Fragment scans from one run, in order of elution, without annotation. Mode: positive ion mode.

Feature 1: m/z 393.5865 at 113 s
ABUNDANT, 50-100%: 136.0613. LESS ABUNDANT, 15-50%: 348.0689. LOW ABUNDANCE, 0-15%: 137.0629; 243.0890; 216.0655; 349.0827; 271.1202; 350.0778; 258.0944; 234.1030; 294.0635; 347.2770; 360.2197; 211.0880; 374.1718; 339.7073; 212.0834; 102.0585.

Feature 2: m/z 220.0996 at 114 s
ABUNDANT, 50-100%: 220.0999. LOW ABUNDANCE, 0-15%: 176.0716; 152.9703; 138.0671; 148.0438; 163.1096; 116.9828; 146.0539; 178.9436; 150.9595; 205.7797; 114.0518; 163.0741; 188.9889; 212.0221; 196.9650; 174.0546; 135.9561.

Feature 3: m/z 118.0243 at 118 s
ABUNDANT, 50-100%: 94.9482; 116.0033; 107.0008; 98.9749; 90.9471; 95.0083.

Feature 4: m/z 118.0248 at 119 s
ABUNDANT, 50-100%: 116.0353; 97.9906; 91.0234; 116.0065. LESS ABUNDANT, 15-50%: 86.0053.

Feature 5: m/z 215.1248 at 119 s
ABUNDANT, 50-100%: 215.1224. LOW ABUNDANCE, 0-15%: 202.0605; 155.0683; 185.0466; 212.9926; 140.9529; 191.0488; 191.9701; 198.9993; 161.0950; 186.9945; 132.9267; 97.9948; 128.0698; 142.0809.

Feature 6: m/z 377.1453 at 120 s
ABUNDANT, 50-100%: 377.1484; 243.0880. LESS ABUNDANT, 15-50%: 190.1024. LOW ABUNDANCE, 0-15%: 315.0020; 116.0618; 374.4241; 112.0858; 285.1035; 317.6610; 335.6696; 87.0545; 308.0644; 375.2127; 273.9200; 278.1315; 130.0634; 235.9936; 273.1717.

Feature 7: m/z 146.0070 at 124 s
ABUNDANT, 50-100%: 122.0208; 128.0534; 137.0021; 114.9837. LESS ABUNDANT, 15-50%: 121.9923; 95.0431; 125.0101; 146.0096; 135.0381; 121.9649; 103.9968.

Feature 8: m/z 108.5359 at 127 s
ABUNDANT, 50-100%: 96.0090; 95.0105. LESS ABUNDANT, 15-50%: 88.0231; 98.0103; 104.0312.

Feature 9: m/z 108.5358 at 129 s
ABUNDANT, 50-100%: 86.0050; 81.0691; 91.0605; 96.0099; 87.0013.

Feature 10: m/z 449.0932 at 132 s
ABUNDANT, 50-100%: 301.0423; 241.0401. LESS ABUNDANT, 15-50%: 205.0137; 223.0248; 283.0305; 319.0507. LOW ABUNDANCE, 0-15%: 372.0890; 259.0446; 302.0446; 444.0080; 432.9922; 371.0869; 189.0943; 84.0809; 444.4808; 129.0978; 343.1411; 319.6833.

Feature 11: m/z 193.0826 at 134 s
ABUNDANT, 50-100%: 193.0830. LESS ABUNDANT, 15-50%: 141.9714; 149.0875; 182.0481. LOW ABUNDANCE, 0-15%: 133.0945; 118.0960; 137.8524; 152.9853; 181.9424; 128.0202; 169.9732; 170.0397; 175.1158; 170.9989; 152.9467; 159.1140; 186.9919; 107.9579.

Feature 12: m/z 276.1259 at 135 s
ABUNDANT, 50-100%: 276.1253. LESS ABUNDANT, 15-50%: 230.1226; 259.0990. LOW ABUNDANCE, 0-15%: 236.0783; 132.0136; 140.1177; 199.0968; 79.0211; 141.0480; 229.9957; 97.0274; 153.0713; 233.0724; 136.9553; 155.0524; 257.1700; 196.1093; 228.1002.

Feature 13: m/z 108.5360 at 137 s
ABUNDANT, 50-100%: 96.0077. LESS ABUNDANT, 15-50%: 86.0054; 87.0006; 104.0124; 90.9453.

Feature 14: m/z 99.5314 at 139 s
ABUNDANT, 50-100%: 96.0079; 95.0081; 87.0036. LESS ABUNDANT, 15-50%: 86.0055; 88.0047; 97.0110; 89.9385; 90.9470.

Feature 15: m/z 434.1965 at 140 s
ABUNDANT, 50-100%: 434.1968; 159.0847; 287.1420. LESS ABUNDANT, 15-50%: 162.0217; 285.1263; 179.0500; 202.1266; 432.1833; 160.0851; 288.1503; 121.0878; 383.4239; 142.1390; 235.1247; 356.9454; 342.9624; 160.0438. LOW ABUNDANCE, 0-15%: 238.0963.

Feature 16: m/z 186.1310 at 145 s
ABUNDANT, 50-100%: 163.1167. LESS ABUNDANT, 15-50%: 75.0262; 181.1246. LOW ABUNDANCE, 0-15%: 181.9549; 141.9564; 89.0380; 162.9915; 118.9707; 158.0115; 116.9871; 186.1348; 164.1005; 179.9500; 164.0317; 164.9142.

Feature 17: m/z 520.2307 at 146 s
ABUNDANT, 50-100%: 520.2328. LESS ABUNDANT, 15-50%: 445.2001; 391.1781; 373.1817; 135.1133; 507.5038; 513.4703; 318.1191. LOW ABUNDANCE, 0-15%: 114.0559; 358.1233; 399.2649; 224.1168; 401.1776; 514.2471; 162.0192; 495.5421; 371.1741; 101.0724.

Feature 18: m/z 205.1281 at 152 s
ABUNDANT, 50-100%: 205.1289. LOW ABUNDANCE, 0-15%: 161.0909; 147.0713; 178.1205; 180.9882; 180.9665; 196.1393; 162.9661; 175.0255; 163.1194; 183.0374; 114.0506; 129.0576; 137.9254; 144.0672; 175.1040; 187.1106; 203.0742.

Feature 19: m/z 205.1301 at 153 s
ABUNDANT, 50-100%: 205.1280. LESS ABUNDANT, 15-50%: 161.0882; 178.1213; 180.9832; 163.1126. LOW ABUNDANCE, 0-15%: 81.0490; 84.9566; 137.0192; 143.0774; 119.0174; 158.9735; 114.0572; 96.0491; 128.0666; 153.0189; 132.0597; 173.0885; 177.0022.

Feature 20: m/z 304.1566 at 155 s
ABUNDANT, 50-100%: 304.1578. LOW ABUNDANCE, 0-15%: 247.0910; 260.8896; 87.0240; 95.0891; 147.0642; 302.2795; 116.0567; 132.0104; 200.1656; 203.1336; 221.0052; 202.1260; 274.0617; 152.0579; 198.1320; 286.1951; 244.1372.

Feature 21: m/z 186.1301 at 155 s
ABUNDANT, 50-100%: 163.1134; 186.1285. LESS ABUNDANT, 15-50%: 181.1238; 164.1150. LOW ABUNDANCE, 0-15%: 119.0155; 181.9500; 145.1035; 77.0047; 104.0282; 164.0282; 168.0647; 153.0075; 171.9024; 99.0619; 145.9325; 156.9620; 162.9707; 116.9851.

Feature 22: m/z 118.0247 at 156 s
ABUNDANT, 50-100%: 98.1108; 107.9981; 116.0082; 97.9881; 98.9863; 101.0029.

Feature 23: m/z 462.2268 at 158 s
ABUNDANT, 50-100%: 462.2270. LESS ABUNDANT, 15-50%: 315.1756; 349.1594; 331.2225; 341.1250; 320.2646; 213.1301; 390.0802; 333.1746; 162.0202; 195.0292; 116.0121. LOW ABUNDANCE, 0-15%: 330.0490; 150.8941; 129.0654; 230.1551; 433.3041; 175.0730.

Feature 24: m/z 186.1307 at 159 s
ABUNDANT, 50-100%: 163.1135. LESS ABUNDANT, 15-50%: 186.1303; 181.1248; 145.1067; 99.0622; 181.9792; 128.0235; 163.0577. LOW ABUNDANCE, 0-15%: 183.1176; 127.0757; 169.0265; 172.8832; 144.9637; 162.0089; 146.1078; 127.0979; 131.0087; 163.9390.

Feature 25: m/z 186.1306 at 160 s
ABUNDANT, 50-100%: 163.1128; 186.1292. LESS ABUNDANT, 15-50%: 181.1256; 164.1148; 145.1042. LOW ABUNDANCE, 0-15%: 127.0946; 75.0233; 107.0518; 159.9740; 117.0729; 161.0884; 180.9761; 146.0828; 170.9978; 183.0025; 77.0040; 84.9612; 181.0958.

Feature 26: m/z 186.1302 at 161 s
ABUNDANT, 50-100%: 163.1135. LESS ABUNDANT, 15-50%: 145.1013; 186.1275; 181.1205; 75.0257. LOW ABUNDANCE, 0-15%: 107.0526; 176.0367; 164.1113; 146.0511; 123.1223; 134.9774; 162.0977; 163.0842; 95.0143; 175.0256; 168.9187; 177.0154; 121.0675.

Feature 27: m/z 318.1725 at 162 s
ABUNDANT, 50-100%: 318.1704. LESS ABUNDANT, 15-50%: 180.9832; 240.1427; 240.9864. LOW ABUNDANCE, 0-15%: 301.1541; 214.1417; 182.1402; 145.1027; 161.0952; 214.1761; 147.1159; 162.9737; 198.9976; 269.0477; 263.1544; 234.0106; 105.0280; 121.1037.

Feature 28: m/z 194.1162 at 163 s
ABUNDANT, 50-100%: 194.1190. LOW ABUNDANCE, 0-15%: 135.0491; 157.9034; 173.0747; 165.0922; 133.9601; 79.0197; 114.0179; 172.9583; 175.0913; 137.0996; 162.0650; 86.0605; 138.0764; 191.1054; 176.9860; 191.9732; 134.0407.

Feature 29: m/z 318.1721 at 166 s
ABUNDANT, 50-100%: 318.1698. LESS ABUNDANT, 15-50%: 180.9853; 162.9719. LOW ABUNDANCE, 0-15%: 259.0855; 107.0870; 303.1469; 154.9407; 228.9635; 171.0355; 189.0394; 240.9827; 272.1743; 135.0684; 215.0215; 301.1507; 147.0742; 151.0696; 219.1772.

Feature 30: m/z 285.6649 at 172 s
ABUNDANT, 50-100%: 272.1562; 224.1245; 233.1302; 260.1433; 206.1177; 242.1384. LESS ABUNDANT, 15-50%: 215.1217; 251.1432; 178.0918; 198.0956; 213.1152; 263.1505; 191.1051; 258.0217; 185.1316; 211.1092; 283.1700; 197.1046.

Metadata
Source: Mus musculus
Mass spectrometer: maXis
Project: CalTech murine model autism study
